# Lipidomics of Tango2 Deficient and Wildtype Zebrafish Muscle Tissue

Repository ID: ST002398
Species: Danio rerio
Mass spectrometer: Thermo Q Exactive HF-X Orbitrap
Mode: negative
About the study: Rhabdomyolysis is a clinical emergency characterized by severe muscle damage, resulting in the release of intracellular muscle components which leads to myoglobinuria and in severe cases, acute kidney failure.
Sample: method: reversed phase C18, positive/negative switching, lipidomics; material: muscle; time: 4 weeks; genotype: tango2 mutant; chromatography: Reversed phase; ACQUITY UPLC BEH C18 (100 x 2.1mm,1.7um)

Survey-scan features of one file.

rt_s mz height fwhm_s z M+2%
67 237.0918 6.4e7 6 1 4
67 201.8021 9.1e6 4 - -
69 267.0742 6.7e7 8 1 1
70 589.2603 2.2e7 5 1 42
70 529.2855 1.9e7 10 1 -
70 678.2984 1.8e7 5 1 -
70 294.0852 6.4e6 8 1 -
71 599.2892 2.8e7 8 1 8
71 1085.5923 1.3e7 6 1 28
71 605.2343 1.3e7 6 1 42
71 694.2725 1.0e7 6 1 21
72 531.3012 7.5e8 9 1 5
72 615.2629 2.5e7 8 1 12
72 1101.5659 1.7e7 8 1 34
72 534.3018 8.8e6 9 1 -
74 1063.6102 1.2e7 8 1 25
74 631.3484 8.8e6 12 1 -
75 354.1390 3.1e7 7 1 4
75 545.2608 9.0e6 9 1 -
75 513.2905 5.6e6 7 - -
76 515.3062 3.9e7 7 1 4
77 431.2673 8.4e6 11 1 -
91 291.1644 9.9e6 15 1 4
108 265.1486 1.1e7 18 1 6
108 560.3009 6.8e6 15 1 6
119 586.3168 2.1e7 15 1 7
121 325.1850 1.5e7 45 - -
121 526.2952 1.4e7 16 1 5
122 311.1694 1.3e7 23 1 5
124 562.3166 2.5e7 16 1 6
124 502.2952 2.1e7 16 1 6
126 619.2906 1.2e7 16 1 9
126 498.2639 7.0e6 15 1 -
133 568.2697 6.7e6 26 1 -
136 612.3323 6.5e7 18 1 -
137 552.3111 4.4e7 18 1 6
137 327.2338 8.4e6 20 1 4
145 524.2795 3.6e7 16 1 -
145 588.3324 1.1e7 17 1 9
145 528.3108 7.8e6 19 1 -
152 564.3322 3.3e7 16 1 7
152 504.3109 2.6e7 18 1 5
152 279.2336 6.0e6 16 1 -
155 500.2796 9.3e6 18 1 5
166 339.2006 6.8e6 29 1 -
170 614.3481 7.1e6 26 1 11
185 473.2837 1.2e8 16 1 5
189 540.3322 3.1e7 32 1 6
198 281.2493 9.7e6 19 1 -
199 566.3479 5.5e7 19 1 6
199 506.3263 4.0e7 20 1 6
202 480.3107 3.3e7 29 1 5
205 681.2983 1.8e7 21 1 10
206 671.2696 1.3e7 20 1 38
206 526.1359 6.7e6 11 1 67
209 573.3919 1.1e7 17 1 6
210 513.3703 1.1e7 17 1 5
213 478.2951 1.3e7 28 1 -
214 452.2794 9.1e6 17 1 4
218 502.1360 7.9e6 14 1 65
222 485.3390 2.7e7 16 1 5
228 301.2180 9.7e6 14 1 -
228 462.0602 5.8e6 11 1 83
230 494.3266 7.4e6 20 1 7
230 554.3479 5.9e6 19 1 11
233 478.1358 1.1e7 14 1 59
242 438.0599 1.3e7 14 1 85
242 265.1486 7.4e6 15 - -
243 436.2844 7.0e6 16 1 -
246 789.5007 8.7e6 13 1 18
256 492.0693 6.4e6 14 1 10
259 327.2338 4.1e7 14 1 3
259 488.0758 2.4e7 14 1 88
260 619.2978 5.8e6 14 1 8
270 815.5166 1.3e7 11 1 18
280 454.1358 8.2e6 18 1 -
280 303.2337 7.9e6 14 1 -
280 464.0756 7.2e6 14 1 91
283 568.3636 1.3e7 15 1 8
284 508.3420 1.4e7 15 1 5
285 791.5165 6.5e7 11 1 18
292 480.1514 1.5e7 18 1 61
295 635.2926 1.3e7 10 1 10
296 480.3107 3.3e7 15 1 5
296 841.5323 2.7e7 11 1 18
296 440.0755 1.0e7 12 1 93
296 265.1486 7.6e6 21 1 5
314 817.5321 9.0e6 21 1 23
319 767.5161 1.2e7 18 1 14
330 464.3156 7.8e6 14 1 -
333 793.5321 4.8e7 17 1 17
355 420.0694 5.7e6 10 1 11
357 416.0757 2.0e7 10 1 95
357 355.1592 7.5e6 11 1 -
358 265.1486 1.3e7 15 - -
364 442.0913 2.6e7 11 1 93
364 381.1750 7.7e6 10 1 -
364 446.0850 7.7e6 11 1 11
364 281.2493 5.8e6 11 1 -
379 769.5319 1.5e8 14 1 15
383 795.5477 1.5e8 14 1 16
402 783.5478 2.2e7 19 1 14
406 509.3317 8.6e6 10 1 4
423 493.3370 8.2e6 10 1 -
433 844.5165 9.3e6 9 1 16
436 853.4900 6.7e6 9 1 -
441 797.5634 1.4e8 9 1 15
441 444.1069 2.2e7 8 1 101
441 823.5793 7.8e6 8 1 17
441 448.1006 7.2e6 7 1 10
442 865.5053 2.1e8 7 1 16
442 265.1486 1.3e7 9 1 4
442 383.1907 1.0e7 8 1 -
442 590.4476 7.1e6 8 1 8
445 820.5165 4.0e7 9 1 15
445 760.4948 2.0e7 9 1 14
445 605.4078 1.2e7 8 1 9
452 903.5060 6.8e6 11 1 18
457 870.5317 3.6e7 9 1 17
457 810.5111 1.5e7 9 1 13
468 846.5321 9.7e7 10 1 15
468 786.5106 4.5e7 10 1 15
472 782.4788 1.3e7 8 1 14
478 796.5162 7.0e6 12 1 -
478 483.4430 6.7e6 9 1 -
479 878.5004 1.2e8 16 1 18
479 822.5319 1.2e8 8 1 13
479 762.5103 5.6e7 8 1 12
479 867.5209 1.8e7 7 1 15
479 791.4682 1.4e7 15 1 -
480 896.5474 8.4e7 8 1 18
480 836.5263 2.9e7 8 1 18
480 855.5055 1.3e7 9 1 14
484 758.4789 3.3e7 8 1 13
494 872.5473 1.7e8 9 1 17
494 812.5265 7.5e7 9 1 14
494 1700.0952 7.3e6 7 1 69
494 1636.0425 6.1e6 7 1 66
495 808.4949 8.3e7 8 1 13
495 848.5477 2.0e7 8 1 19
495 905.5213 1.7e7 8 1 16
495 788.5258 8.8e6 8 1 16
495 734.4787 7.8e6 9 1 -
496 862.5882 6.3e6 11 1 15
498 855.5056 1.3e7 8 1 15
498 796.5169 7.9e6 9 1 -
499 628.4635 3.1e7 9 1 10
500 574.4526 1.2e7 7 1 8
504 922.5633 2.3e8 8 1 19
504 862.5423 8.5e7 8 1 17
504 1800.1264 9.4e6 5 1 81
505 772.5161 1.0e7 9 1 14
505 618.4789 9.2e6 7 1 -
508 784.4946 1.2e8 8 1 15
508 898.5633 4.6e7 8 1 18
508 838.5431 1.6e7 8 1 17
511 798.5318 3.5e7 9 1 16
511 738.5104 1.7e7 9 1 12
511 902.5580 7.1e6 8 1 17
512 848.5477 1.5e8 8 1 15
512 788.5263 6.3e7 8 1 13
512 874.5627 1.5e7 8 1 17
512 814.5417 6.7e6 8 1 21
512 1652.0968 5.7e6 7 1 63
515 855.5056 6.0e7 7 1 -
516 1638.0577 6.8e6 8 1 64
517 881.5210 1.1e8 8 1 15
517 1670.0270 1.8e7 6 1 63
517 906.5316 6.2e6 17 - -
517 902.4980 5.6e6 8 1 21
519 834.5108 5.0e8 6 1 16
519 1688.0762 5.7e6 6 1 49
520 822.5334 2.3e7 8 1 -
520 1614.0568 1.7e7 6 1 51
521 898.5632 4.9e7 8 1 18
521 838.5424 1.7e7 8 1 17
521 762.5065 1.1e7 14 1 -
523 824.5476 2.1e8 8 1 15
523 764.5260 9.1e7 8 1 13
523 810.5097 5.6e7 8 1 17
523 831.5058 1.3e7 9 1 14
523 1604.0930 1.0e7 6 1 48
524 924.5788 2.7e7 8 1 18
524 864.5571 8.9e6 8 1 26
525 849.5511 3.4e7 12 - -
525 788.5262 2.9e7 12 1 -
525 832.5532 8.5e6 8 1 -
526 857.5212 7.4e7 8 1 15
526 760.4946 7.1e7 8 1 -
526 916.5747 6.9e6 8 1 18
528 860.5463 5.7e6 9 1 -
528 750.5100 5.6e6 8 1 -
530 836.5499 9.8e6 5 1 -
534 874.5630 2.8e8 9 1 17
534 814.5421 1.1e8 9 1 15
534 1704.1274 1.1e7 8 1 62
534 769.5051 9.8e6 9 1 11
534 786.5340 8.7e6 14 1 -
535 810.5103 6.7e7 8 1 15
535 659.5154 3.0e7 8 1 9
535 719.5366 2.3e7 8 1 10
535 1628.0931 9.9e6 8 1 51
535 726.5099 5.7e6 16 1 13
537 798.5319 1.1e8 9 1 12
537 738.5102 5.0e7 9 1 12
537 736.4946 2.0e7 8 1 -
537 790.5420 1.5e7 9 1 15
538 881.5212 1.0e8 8 1 20
538 836.5248 7.9e7 8 1 16
539 907.5371 1.6e8 9 1 18
539 588.4683 7.2e6 6 1 -
539 904.5742 6.2e6 7 1 21
540 950.5943 1.7e7 6 1 22
540 812.5502 1.7e7 20 1 -
543 924.5789 3.6e7 6 1 24
543 1151.7089 7.8e6 8 1 25
544 869.5211 3.5e7 8 1 17
545 778.5160 1.2e7 6 1 18
547 900.5788 4.5e7 8 1 16
547 840.5581 1.6e7 9 1 17
547 714.5100 1.4e7 9 1 10
548 774.5318 2.6e7 9 1 81
549 786.5102 2.4e8 8 1 15
549 836.5483 4.7e7 8 1 17
549 762.5094 1.0e7 9 1 -
550 710.4789 9.9e6 6 1 -
552 876.5782 2.6e7 8 1 19
552 816.5578 1.2e7 6 1 12
552 736.4929 1.1e7 10 - -
553 857.5213 1.4e8 7 1 14
553 806.5002 2.5e7 15 1 -
553 832.5157 1.9e7 20 - -
554 918.5898 2.2e7 8 1 18
554 858.5681 8.8e6 6 1 20
555 883.5367 2.9e8 8 1 16
555 834.5685 1.7e7 9 1 -
555 808.5526 1.6e7 10 1 18
555 752.5258 1.0e7 23 - -
555 1663.0853 1.0e7 6 1 51
555 748.5305 7.5e6 9 1 16
557 824.5475 4.4e8 8 1 -
557 764.5259 1.9e8 8 1 -
557 1604.0941 2.7e7 6 1 57
557 673.5309 6.9e6 8 - -
557 733.5530 5.7e6 8 - -
558 850.5631 2.0e8 9 1 15
558 790.5419 7.9e7 9 1 14
558 836.5253 4.4e7 6 1 -
558 1630.1098 2.0e7 8 1 58
558 862.5638 1.6e7 6 1 17
558 602.4842 9.6e6 6 1 -
559 930.5892 1.4e7 6 1 18
561 812.5244 5.2e7 8 1 16
561 1607.1105 9.3e6 14 - -
561 926.5949 8.5e6 10 1 17
562 833.5205 3.1e7 11 1 -
563 894.5908 1.7e7 8 1 18
564 800.5473 4.6e8 8 1 13
564 740.5258 2.2e8 8 1 12
564 1582.1096 4.0e7 8 1 46
564 895.5372 3.2e7 6 1 18
564 1556.0942 3.0e7 6 1 44
564 748.4936 6.9e6 8 1 -
566 859.5367 7.8e7 8 1 13
566 705.5573 1.2e7 8 1 11
566 765.5782 9.8e6 8 - -
566 788.5235 8.1e6 5 1 -
567 826.5629 3.2e8 11 1 14
567 766.5415 1.5e8 11 1 12
567 1608.1229 1.8e7 11 1 38
567 774.5077 9.4e6 9 1 19
567 673.5306 8.5e6 8 1 -
567 733.5528 6.1e6 6 1 -
568 902.5942 6.9e6 9 1 18
568 1545.0788 6.5e6 10 1 20
568 952.6097 6.4e6 6 1 -
569 1518.0591 9.1e6 9 1 44
569 1665.1006 8.5e6 6 1 47
569 808.5141 5.8e6 11 - -
571 883.5367 4.8e8 6 1 16
571 736.4946 1.1e8 7 1 -
571 745.5076 7.5e6 11 1 23
572 762.5095 9.9e7 10 1 -
572 822.5684 5.6e6 6 1 -
573 838.5657 5.2e7 6 1 -
573 778.5414 2.7e7 6 1 11
573 884.5840 1.8e7 5 1 22
573 866.5939 9.5e6 6 1 -
573 1568.0737 8.4e6 7 1 -
573 1689.0985 6.1e6 7 1 90
573 732.5655 5.6e6 6 1 -
574 944.6050 5.8e7 6 1 20
574 788.5488 1.0e7 12 1 -
575 1644.1250 1.1e7 6 1 58
575 728.5259 7.8e6 26 1 -
575 1594.0993 6.8e6 10 1 -
575 1750.1679 6.7e6 6 1 70
577 850.5631 8.7e8 7 1 17
577 790.5417 3.7e8 9 1 15
577 1656.1272 1.0e8 6 1 60
577 834.5688 4.6e7 9 1 17
577 1640.1322 1.2e7 6 1 52
577 1633.1286 1.1e7 10 1 33
578 1682.1425 4.7e7 7 1 66
578 774.5472 2.0e7 9 1 -
578 1708.1590 7.1e6 9 1 58
578 763.5615 6.1e6 7 1 -
578 703.5417 6.1e6 9 1 -
578 840.5334 5.9e6 7 1 -
579 876.5784 2.5e8 11 1 17
579 816.5577 1.1e8 11 1 14
579 770.5154 1.9e7 11 - -
579 806.5375 8.6e6 7 1 -
579 1544.0733 7.7e6 20 1 -
580 859.5367 2.0e8 6 1 16
580 712.4943 1.2e8 6 1 11
580 885.5509 6.7e7 6 1 16
580 828.5657 6.1e7 7 1 12
580 724.4946 1.3e7 6 1 13
580 795.5222 1.2e7 6 - -
580 694.4829 6.1e6 5 - -
580 733.4806 5.8e6 8 1 -
580 786.5113 5.7e6 6 - -
582 871.5365 4.4e8 5 1 15
582 738.5102 2.3e8 6 1 -
582 771.5204 1.8e8 6 1 14
582 864.5570 1.3e8 5 1 17
582 820.5160 9.4e7 7 1 22
582 897.5520 5.1e7 5 1 16
582 847.5365 3.5e7 5 1 13
582 797.5358 2.5e7 6 1 15
582 832.5158 1.8e7 7 1 -
582 806.5003 1.6e7 7 1 -
582 732.5004 1.3e7 6 - -
582 758.4993 1.2e7 7 1 -
582 782.5000 1.1e7 7 1 -
582 744.4994 8.7e6 6 - -
582 265.1484 7.6e6 6 - -
582 745.5077 7.5e6 5 1 -
582 858.5269 6.7e6 5 - -
582 857.5194 6.0e6 9 - -
582 1620.1214 5.9e6 11 1 -
583 808.5155 6.5e7 7 1 16
583 843.5411 3.2e7 5 1 13
583 869.5573 2.9e7 6 1 -
583 750.5085 1.7e7 8 1 -
583 796.5267 1.4e7 6 - -
583 733.5093 1.1e7 7 1 -
583 721.4793 5.7e6 8 1 -
584 740.5489 4.6e8 6 1 11
584 814.5648 7.5e7 7 1 -
584 754.5416 3.6e7 7 1 13
584 902.5944 3.1e7 6 1 18
584 739.5437 2.3e7 5 - -
584 839.5669 1.9e7 6 - -
584 822.5695 1.0e7 7 1 -
584 779.5458 7.6e6 7 - -
585 856.5516 2.0e7 8 1 17
585 842.5737 1.1e7 6 1 -
585 882.5918 8.8e6 5 1 -
585 719.5728 6.8e6 6 1 -
585 779.5940 6.2e6 7 1 -
589 810.5678 6.7e7 7 1 13
589 920.6054 1.2e7 6 1 23
589 935.5689 9.2e6 6 1 20
589 1528.0766 7.6e6 9 - -
589 840.5777 6.2e6 13 1 -
590 909.5526 4.3e8 6 1 17
590 750.5366 5.2e7 6 1 12
590 690.5100 3.3e7 6 1 10
590 1468.0415 9.4e6 5 1 39
590 1532.0791 6.1e6 10 1 -
591 762.5101 5.2e8 7 1 14
591 1494.0567 1.5e7 7 1 48
591 1526.0254 1.5e7 6 1 -
591 1552.0422 1.4e7 7 1 -
591 554.4803 6.2e6 7 1 -
593 788.5257 3.3e8 8 1 -
593 1570.0875 2.2e7 6 1 54
593 1544.0728 1.8e7 6 1 71
593 1582.0897 1.2e7 7 1 -
593 1520.0727 1.2e7 7 1 56
593 1558.1015 8.9e6 7 1 -
594 826.5631 1.8e8 8 1 -
594 852.5786 1.5e8 8 1 17
594 776.5474 1.1e8 11 1 13
594 766.5418 7.9e7 7 1 -
594 716.5258 5.8e7 11 1 12
594 792.5576 5.4e7 8 1 14
594 1596.1100 1.4e7 8 1 49
594 1465.0799 1.3e7 6 1 55
594 1608.1109 1.1e7 7 1 78
594 1634.1400 7.0e6 7 1 -
594 1646.1432 7.0e6 7 1 -
595 864.5787 1.8e8 7 1 17
595 805.5611 4.0e7 7 1 5
595 879.5971 1.5e7 10 1 -
595 1491.0948 1.1e7 6 1 46
595 1567.1517 1.0e7 6 1 58
595 1479.1154 7.2e6 6 1 44
